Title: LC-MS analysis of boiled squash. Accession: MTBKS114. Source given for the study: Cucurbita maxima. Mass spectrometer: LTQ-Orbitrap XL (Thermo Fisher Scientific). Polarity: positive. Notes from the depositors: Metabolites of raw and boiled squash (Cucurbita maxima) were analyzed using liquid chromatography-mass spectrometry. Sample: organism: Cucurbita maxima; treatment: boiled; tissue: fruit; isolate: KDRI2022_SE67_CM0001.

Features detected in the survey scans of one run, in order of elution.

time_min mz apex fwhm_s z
42.73 144.982 7.8e5 9 -
42.94 144.982 8.7e5 19 -
42.99 540.612 2.0e6 901 -
43.15 540.946 1.8e6 919 -
43.25 144.982 8.3e5 19 -
43.59 144.982 8.6e5 23 -
43.74 480.308 6.6e5 14 1
43.97 613.483 2.8e6 60 1
43.97 959.570 1.8e6 70 1
43.97 756.554 1.1e6 369 -
44.00 954.615 1.9e6 57 1
44.00 144.982 9.4e5 12 -
44.21 200.201 7.6e5 9 1
44.69 144.982 9.9e5 45 -
45.26 1118.684 2.0e6 54 -
45.29 1123.640 1.8e6 60 1
45.29 1101.658 9.0e5 49 1
45.29 1101.696 6.7e5 1078 -
45.31 615.498 2.5e6 54 1
45.34 1119.688 1.1e6 55 -
45.52 144.982 9.6e5 14 -
45.75 316.285 6.1e5 12 1
45.93 496.340 2.3e6 25 1
45.95 144.982 1.1e6 25 -
46.11 780.554 1.3e6 181 -
46.39 144.982 1.1e6 34 -
47.41 833.518 7.9e5 198 1
47.72 601.425 2.2e6 35 1
47.77 144.982 1.3e6 11 -
48.18 144.982 1.3e6 28 -
48.35 144.982 1.2e6 17 -
48.35 522.355 7.0e5 41 1
48.41 235.184 6.5e5 23 -
48.48 144.982 1.1e6 11 -
48.66 144.982 1.3e6 23 -
49.12 144.982 1.4e6 24 -
49.12 146.980 6.5e5 146 -
49.29 425.214 1.2e6 11 1
49.60 284.295 1.4e6 29 1
49.65 511.209 3.0e6 9 1
